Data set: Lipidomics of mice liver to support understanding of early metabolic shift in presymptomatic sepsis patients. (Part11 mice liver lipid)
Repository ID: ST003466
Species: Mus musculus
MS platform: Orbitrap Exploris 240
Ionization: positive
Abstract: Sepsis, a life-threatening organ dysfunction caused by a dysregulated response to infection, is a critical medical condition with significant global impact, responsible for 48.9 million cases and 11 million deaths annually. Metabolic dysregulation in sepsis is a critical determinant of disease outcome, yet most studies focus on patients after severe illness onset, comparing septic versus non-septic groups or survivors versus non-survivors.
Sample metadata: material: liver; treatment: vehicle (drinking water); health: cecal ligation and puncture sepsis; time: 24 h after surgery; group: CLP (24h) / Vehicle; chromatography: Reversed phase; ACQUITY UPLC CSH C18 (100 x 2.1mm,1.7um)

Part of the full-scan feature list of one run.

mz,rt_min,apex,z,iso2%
815.456,13.72,3.7e5,-,-
613.584,13.72,3.5e5,-,-
331.248,13.72,2.0e5,-,-
1353.207,13.73,1.5e6,1,87
1296.143,13.73,9.6e5,1,-
718.634,13.73,7.2e5,1,-
341.305,13.73,6.4e5,-,-
950.322,13.73,5.6e5,-,-
541.461,13.73,4.6e5,1,-
674.609,13.73,4.5e5,1,-
978.353,13.73,4.2e5,-,-
623.501,13.73,3.3e5,-,-
729.498,13.73,2.2e5,-,-
660.592,13.73,2.0e5,-,-
781.583,13.73,1.8e5,-,-
701.524,13.73,1.8e5,-,-
676.587,13.73,1.8e5,-,-
688.584,13.74,1.8e6,1,-
1288.066,13.74,1.2e6,1,30
1352.205,13.74,9.7e5,-,-
691.508,13.74,3.7e5,-,-
964.330,13.74,3.0e5,-,-
242.121,13.74,2.8e5,-,-
685.204,13.74,2.5e5,-,-
908.275,13.74,2.2e5,-,-
760.462,13.74,1.8e5,-,-
993.814,13.74,1.8e5,-,-
980.333,13.75,1.7e6,1,90
693.567,13.75,1.6e6,1,-
773.484,13.75,7.5e5,-,-
523.451,13.75,6.9e5,1,-
710.395,13.75,2.7e5,-,-
744.671,13.75,2.4e5,-,-
978.761,13.75,2.1e5,-,-
1446.160,13.75,1.9e5,-,-
600.468,13.75,1.6e5,-,-
711.515,13.77,1.9e6,1,9
705.497,13.77,1.5e6,1,20
681.484,13.77,1.2e6,-,-
954.300,13.77,8.4e5,1,-
701.486,13.77,7.4e5,1,33
1280.039,13.77,6.4e5,1,56
968.316,13.77,6.2e5,-,-
728.501,13.77,5.5e5,-,-
841.472,13.77,5.1e5,-,-
652.587,13.77,4.0e5,-,-
1447.160,13.77,3.3e5,1,91
779.501,13.77,3.2e5,-,-
267.211,13.77,2.9e5,-,-
1062.254,13.77,2.5e5,-,-
1244.039,13.77,2.5e5,-,-
537.535,13.77,2.5e5,-,-
1260.110,13.77,2.4e5,-,-
937.752,13.77,2.1e5,-,-
1034.678,13.77,1.8e5,-,-
892.541,13.77,1.7e5,-,-
1241.175,13.78,1.1e6,-,-
1190.315,13.78,8.7e5,-,-
889.232,13.78,5.4e5,1,93
739.552,13.78,4.6e5,-,-
727.488,13.78,2.7e5,-,-
970.315,13.78,2.1e5,-,-
1059.256,13.79,6.1e5,1,57
1058.255,13.79,5.5e5,-,-
1116.320,13.79,3.8e5,-,-
440.358,13.79,2.6e5,-,-
1305.974,13.79,2.4e5,-,-
689.524,13.79,2.0e5,-,-
602.587,13.81,1.2e6,1,14
1237.099,13.81,4.0e5,1,-
1114.318,13.81,2.1e5,-,-
576.571,13.82,1.7e6,1,13
667.670,13.82,1.4e6,1,17
693.686,13.82,1.4e6,1,16
774.601,13.82,4.6e5,1,-
658.554,13.82,3.9e5,-,-
632.538,13.82,3.2e5,-,-
679.672,13.82,2.7e5,-,-
715.675,13.82,2.0e5,-,-
1086.160,13.83,7.7e5,1,105
1263.116,13.83,4.9e5,-,-
1242.176,13.83,4.3e5,-,-
653.656,13.83,2.4e5,-,-
1218.254,13.83,2.3e5,1,-
796.580,13.83,2.0e5,-,-
1159.361,13.83,1.7e5,-,-
1232.272,13.84,1.8e6,1,-
1240.175,13.84,1.6e6,-,-
1075.288,13.84,1.6e6,-,-
810.682,13.84,1.5e6,1,21
1074.287,13.84,1.4e6,-,-
832.663,13.84,1.3e6,1,19
1077.286,13.84,9.4e5,-,-
1264.202,13.84,6.8e5,1,-
1279.222,13.84,6.3e5,1,75
1278.223,13.84,4.8e5,-,-
1133.348,13.84,4.6e5,-,-
1204.239,13.84,4.3e5,1,90
1142.222,13.84,3.1e5,1,77
220.935,13.84,2.2e5,-,-
969.737,13.84,2.1e5,-,-
1257.106,13.84,1.9e5,-,-
567.554,13.84,1.8e5,-,-
1290.077,13.85,1.7e6,1,43
337.274,13.85,5.3e5,-,-
341.305,13.85,5.2e5,-,-
647.562,13.85,3.7e5,-,-
842.665,13.85,3.0e5,1,-
955.757,13.85,3.0e5,1,-
837.682,13.85,3.0e5,1,-
1006.865,13.85,2.2e5,-,-
628.551,13.85,2.1e5,-,-
432.280,13.85,1.9e5,-,-
727.500,13.85,1.8e5,-,-
822.620,13.85,1.7e5,-,-
839.625,13.85,1.7e5,-,-
784.666,13.86,2.0e6,1,19
806.648,13.86,1.9e6,1,19
789.684,13.86,1.2e6,1,14
720.650,13.86,7.4e5,1,-
629.551,13.86,5.0e5,1,-
950.802,13.86,4.2e5,1,-
1316.090,13.86,4.2e5,1,-
1445.381,13.86,3.0e5,1,89
978.835,13.86,2.3e5,1,-
799.499,13.86,2.2e5,-,-
1268.263,13.86,2.2e5,1,-
766.656,13.86,2.0e5,-,-
1444.379,13.86,2.0e5,-,-
1324.320,13.86,1.8e5,-,-
368.425,13.86,1.6e5,-,-
1082.254,13.88,7.8e5,1,84
1054.221,13.88,2.8e5,-,-
922.770,13.88,2.8e5,1,-
1056.220,13.88,2.6e5,-,-
1289.135,13.88,2.0e5,-,-
1286.274,13.88,1.9e5,1,-
927.727,13.88,1.8e5,-,-
698.255,13.89,1.0e6,1,49
1442.256,13.89,2.0e5,-,-
719.702,13.90,1.9e6,1,-
628.602,13.90,1.5e6,1,-
705.687,13.90,4.4e5,1,-
684.570,13.91,7.2e5,1,-
1261.372,13.92,1.1e6,-,-
621.601,13.92,6.1e5,-,-
827.700,13.92,6.1e5,1,-
355.070,13.92,4.3e5,-,-
1242.275,13.93,1.4e6,1,72
642.581,13.93,1.4e6,1,-
1130.350,13.93,1.2e6,1,101
203.086,13.93,1.2e6,-,-
1221.162,13.93,1.1e6,1,-
1241.274,13.93,1.0e6,-,-
1247.359,13.93,8.3e5,-,-
1221.198,13.93,8.2e5,3,-
1102.316,13.93,4.8e5,-,-
1176.296,13.93,4.4e5,1,-
359.029,13.93,4.3e5,-,-
1164.284,13.93,4.2e5,-,-
1368.260,13.93,3.2e5,-,-
227.450,13.93,3.0e5,-,-
268.978,13.93,2.9e5,-,-
305.091,13.93,2.8e5,-,-
239.149,13.93,2.6e5,-,-
772.567,13.93,2.5e5,-,-
356.909,13.93,2.5e5,-,-
371.101,13.93,2.4e5,-,-
305.591,13.93,2.3e5,-,-
305.341,13.93,2.2e5,-,-
396.332,13.93,2.2e5,-,-
308.025,13.93,2.0e5,-,-
408.368,13.93,1.9e5,-,-
823.666,13.94,1.9e6,1,-
1134.254,13.94,1.1e6,1,-
1190.313,13.94,1.0e6,1,107
1117.242,13.94,8.2e5,1,89
1116.242,13.94,5.8e5,-,-
1186.306,13.94,4.8e5,-,-
299.062,13.94,4.8e5,-,-
1172.307,13.94,4.4e5,1,-
690.603,13.94,3.9e5,-,-
285.010,13.94,3.9e5,-,-
891.653,13.94,3.8e5,1,-
695.558,13.94,3.7e5,-,-
1311.197,13.94,3.4e5,1,-
350.892,13.94,2.8e5,-,-
1235.357,13.94,2.5e5,-,-
470.369,13.94,2.3e5,-,-
720.536,13.94,1.9e5,-,-
419.315,13.94,1.9e5,-,-
1326.227,13.95,9.4e5,1,-
715.675,13.95,4.1e5,-,-
1141.206,13.95,3.0e5,-,-
810.603,13.95,2.6e5,-,-
238.099,13.95,2.4e5,-,-
426.343,13.95,2.2e5,-,-
282.905,13.95,1.8e5,-,-
685.436,13.96,1.2e6,1,17
564.644,13.96,1.1e6,1,-
